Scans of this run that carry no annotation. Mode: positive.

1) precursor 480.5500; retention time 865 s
150.1414(3)
172.1130(3)
217.1920(4)
243.2938(3)
256.3054(6)
271.3187(4)
285.0263(3)
318.0131(3)
353.2805(3)
453.4005(3)
477.4985(3)
478.4246(3)
478.4632(3)
480.5504(100)

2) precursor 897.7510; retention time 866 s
126.0655(14)
217.1048(16)
226.9535(13)
352.8943(14)
362.9189(13)
471.0950(15)
759.5451(18)
760.5210(17)
830.5676(17)
893.7167(27)
894.7148(13)
895.7183(41)
896.0946(33)
897.7474(100)

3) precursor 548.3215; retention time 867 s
150.1279(59)
327.1780(23)
352.9068(23)
359.2003(85)
360.2061(35)
361.1989(75)
362.1967(33)
504.3148(28)
504.3453(25)
511.3676(24)
545.4778(28)
545.5104(25)
546.4069(31)
546.4968(100)

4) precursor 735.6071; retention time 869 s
150.1280(100)
151.1312(44)
164.0054(27)
184.0741(58)
226.9517(31)
362.9276(22)
591.5657(61)
592.5810(47)
670.5991(34)
696.4473(22)
731.5894(25)
732.5679(43)
733.5914(32)
735.6055(55)

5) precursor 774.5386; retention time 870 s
135.0023(10)
150.1283(42)
158.9596(10)
167.9832(25)
185.9928(16)
200.9507(16)
362.9244(25)
731.4818(20)
733.5906(13)
735.5923(11)
736.6318(11)
772.5792(16)
772.6356(14)
774.5353(100)

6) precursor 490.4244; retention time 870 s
150.1235(34)
165.0551(35)
184.1666(27)
197.9769(39)
216.9231(43)
218.9214(30)
226.9519(57)
268.2132(37)
286.9445(30)
303.2989(36)
324.3243(35)
353.9127(32)
488.4178(68)
490.4241(100)

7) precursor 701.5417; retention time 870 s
135.0038(18)
150.1265(100)
151.1295(25)
158.9639(13)
164.1398(15)
184.0710(15)
226.9522(23)
270.9744(24)
308.2916(19)
430.9128(35)
563.5383(92)
564.5452(46)
698.6151(15)
701.5336(76)

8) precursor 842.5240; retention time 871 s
121.0893(13)
136.1098(26)
150.1264(100)
151.1325(17)
200.9580(16)
226.9503(17)
233.0846(12)
337.0971(16)
774.5399(75)
775.5373(29)
776.5624(27)
810.0303(13)
840.5520(18)
842.5251(41)

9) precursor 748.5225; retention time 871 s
120.9674(20)
149.1305(12)
150.1276(100)
173.1183(12)
184.0723(18)
185.9902(15)
211.1471(13)
226.9496(14)
270.9828(37)
445.2747(13)
604.5344(14)
705.4848(12)
746.5593(14)
748.5222(97)

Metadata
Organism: Lactobacillus fermentum
Acquired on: maXis
Preparation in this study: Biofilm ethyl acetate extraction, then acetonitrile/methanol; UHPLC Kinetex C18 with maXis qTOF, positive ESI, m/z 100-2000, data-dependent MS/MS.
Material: biofilm extract
Data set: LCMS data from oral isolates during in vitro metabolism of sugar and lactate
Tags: oral bacteria
Repository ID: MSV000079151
